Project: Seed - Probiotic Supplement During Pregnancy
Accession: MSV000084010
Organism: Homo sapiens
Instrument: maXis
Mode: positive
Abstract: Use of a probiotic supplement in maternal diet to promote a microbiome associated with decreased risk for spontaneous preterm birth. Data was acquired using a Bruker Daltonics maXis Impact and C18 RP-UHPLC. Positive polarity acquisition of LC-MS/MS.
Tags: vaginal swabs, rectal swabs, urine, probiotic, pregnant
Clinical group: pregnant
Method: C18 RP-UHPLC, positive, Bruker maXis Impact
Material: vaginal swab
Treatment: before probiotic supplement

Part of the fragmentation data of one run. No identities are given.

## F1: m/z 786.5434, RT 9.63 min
167.143(3%)
184.073(6%)
264.234(2%)
604.526(3%)
782.581(2%)
783.585(8%)
784.600(3%)
786.546(100%)

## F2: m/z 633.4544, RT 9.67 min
211.095(33%)
212.097(3%)
445.345(14%)
446.349(3%)
463.368(3%)
631.401(2%)
631.458(3%)
633.454(100%)

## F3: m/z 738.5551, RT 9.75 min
484.327(1%)
738.554(100%)

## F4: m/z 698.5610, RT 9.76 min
184.071(7%)
252.272(13%)
264.270(100%)
265.272(25%)
282.283(5%)
355.070(10%)
506.501(6%)
514.453(5%)
518.494(17%)
519.496(5%)
536.519(5%)
663.465(6%)
695.545(11%)
698.569(29%)

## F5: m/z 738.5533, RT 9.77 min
233.118(2%)
597.495(6%)
735.508(6%)
736.479(3%)
736.524(4%)
738.556(100%)

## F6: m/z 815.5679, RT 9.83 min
184.073(9%)
261.221(4%)
278.246(8%)
279.246(4%)
296.260(6%)
356.349(4%)
616.579(4%)
634.582(25%)
635.589(11%)
636.582(6%)
652.588(23%)
653.602(9%)
654.595(6%)
815.566(100%)

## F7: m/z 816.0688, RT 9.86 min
184.077(5%)
260.240(3%)
261.219(2%)
278.251(6%)
279.251(2%)
314.268(2%)
598.564(2%)
634.578(15%)
635.584(5%)
652.593(9%)
653.591(4%)
814.559(7%)
816.068(100%)

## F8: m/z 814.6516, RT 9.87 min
634.581(100%)
635.584(42%)
648.472(38%)
652.591(68%)

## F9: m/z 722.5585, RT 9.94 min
262.256(2%)
284.297(2%)
285.295(1%)
303.307(1%)
411.363(1%)
412.367(1%)
521.508(1%)
538.523(3%)
539.524(6%)
540.532(1%)
542.492(1%)
557.546(2%)
722.561(100%)

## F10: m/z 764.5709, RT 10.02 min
184.074(1%)
190.903(1%)
282.288(1%)
300.288(1%)
310.791(1%)
429.329(1%)
482.309(1%)
582.550(2%)
583.564(1%)
600.557(1%)
764.570(100%)

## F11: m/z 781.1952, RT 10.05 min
281.052(6%)
283.051(6%)
299.063(5%)
300.066(4%)
355.070(16%)
356.071(11%)
357.068(11%)
358.074(4%)
359.030(5%)
361.028(5%)
371.102(6%)
373.100(4%)
431.088(5%)
781.194(100%)

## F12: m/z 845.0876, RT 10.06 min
142.938(13%)
264.846(4%)
447.297(3%)
511.285(3%)
784.202(3%)
843.492(3%)
843.573(14%)
845.091(100%)

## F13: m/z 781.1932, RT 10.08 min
223.067(13%)
281.053(11%)
282.054(11%)
284.817(9%)
299.065(9%)
355.076(14%)
356.073(26%)
357.068(26%)
358.067(11%)
369.358(12%)
373.100(12%)
429.085(11%)
431.088(10%)
781.192(100%)

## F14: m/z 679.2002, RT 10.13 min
142.938(100%)
143.939(3%)
144.934(12%)
164.920(5%)
184.072(4%)
233.076(6%)
264.845(12%)
365.134(3%)
369.351(3%)
511.288(7%)
643.434(13%)
677.464(5%)

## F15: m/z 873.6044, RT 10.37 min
175.131(6%)
190.903(6%)
331.232(5%)
601.514(5%)
703.460(8%)
873.609(100%)

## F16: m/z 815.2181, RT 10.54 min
147.064(16%)
149.044(15%)
221.085(40%)
225.044(15%)
239.094(21%)
266.998(16%)
281.052(38%)
299.060(39%)
341.018(16%)
355.070(100%)
356.070(42%)
357.069(26%)
359.029(19%)
415.037(16%)

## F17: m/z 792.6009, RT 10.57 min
264.270(3%)
282.281(6%)
300.286(1%)
328.323(2%)
592.570(6%)
593.560(2%)
610.581(14%)
611.581(6%)
612.583(2%)
628.587(9%)
629.595(2%)
792.601(100%)

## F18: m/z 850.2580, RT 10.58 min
223.065(15%)
281.051(18%)
282.052(10%)
285.004(8%)
299.062(16%)
341.021(26%)
355.072(100%)
356.069(30%)
357.068(26%)
359.032(12%)
371.103(21%)
429.087(13%)
430.091(10%)
792.603(12%)

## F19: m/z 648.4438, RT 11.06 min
117.960(5%)
175.124(4%)
447.297(7%)
645.495(4%)
648.441(100%)

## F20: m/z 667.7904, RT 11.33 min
666.705(2%)
666.781(5%)
667.114(2%)
667.456(77%)
667.534(2%)
667.790(100%)
668.125(53%)

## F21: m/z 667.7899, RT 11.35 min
447.297(2%)
505.335(1%)
665.956(1%)
667.789(100%)

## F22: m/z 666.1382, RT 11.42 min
267.117(91%)
439.208(61%)
495.268(100%)
505.337(33%)
551.334(44%)
552.339(35%)
663.503(67%)
663.552(43%)
664.501(79%)

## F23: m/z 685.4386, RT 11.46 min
685.439(100%)

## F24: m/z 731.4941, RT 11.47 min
69.044(7%)
495.271(4%)
551.330(3%)
685.445(3%)
686.445(20%)
687.445(100%)
688.451(21%)
689.446(6%)

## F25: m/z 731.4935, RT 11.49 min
69.044(13%)
115.963(6%)
270.984(5%)
686.447(24%)
687.444(100%)
688.448(21%)
689.459(5%)
729.566(6%)

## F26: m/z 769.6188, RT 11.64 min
82.944(4%)
769.620(100%)

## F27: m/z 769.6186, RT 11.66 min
641.509(9%)
769.621(100%)

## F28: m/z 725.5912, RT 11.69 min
685.438(19%)
686.436(11%)
723.616(3%)
725.592(100%)

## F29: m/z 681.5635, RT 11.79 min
117.089(5%)
140.066(2%)
157.104(2%)
351.221(3%)
380.246(3%)
400.261(2%)
409.275(5%)
438.288(3%)
447.287(3%)
467.300(2%)
496.325(4%)
525.353(3%)
525.856(3%)
681.565(100%)

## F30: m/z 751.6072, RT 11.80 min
216.922(4%)
629.452(3%)
748.643(4%)
749.647(3%)
751.608(100%)

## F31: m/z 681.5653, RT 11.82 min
157.104(1%)
216.921(2%)
226.952(2%)
351.223(1%)
389.245(2%)
438.287(2%)
447.298(3%)
496.326(1%)
554.366(2%)
583.400(2%)
681.565(100%)

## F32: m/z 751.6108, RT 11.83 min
82.941(6%)
90.975(4%)
132.986(5%)
629.449(5%)
748.644(3%)
751.610(100%)

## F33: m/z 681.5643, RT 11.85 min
80.948(1%)
132.988(2%)
216.923(1%)
351.221(3%)
380.244(1%)
409.265(1%)
438.785(2%)
447.287(1%)
448.302(1%)
467.302(2%)
467.820(2%)
496.332(1%)
525.851(2%)
681.566(100%)

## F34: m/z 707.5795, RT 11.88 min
216.920(4%)
256.821(2%)
365.135(3%)
641.501(2%)
686.813(7%)
687.468(4%)
705.472(5%)
705.816(9%)
707.582(100%)

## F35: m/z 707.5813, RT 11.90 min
216.922(2%)
687.127(5%)
705.478(5%)
705.814(9%)
707.579(100%)

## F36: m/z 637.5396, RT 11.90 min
135.005(3%)
158.965(3%)
311.304(5%)
634.158(6%)
635.523(4%)
637.540(100%)

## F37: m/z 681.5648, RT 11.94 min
80.948(4%)
129.984(3%)
199.100(3%)
216.920(4%)
438.294(4%)
467.304(3%)
681.565(100%)

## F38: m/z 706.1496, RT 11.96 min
80.946(7%)
706.149(100%)

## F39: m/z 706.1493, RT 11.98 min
80.948(3%)
216.921(10%)
356.067(3%)
590.552(4%)
706.149(100%)
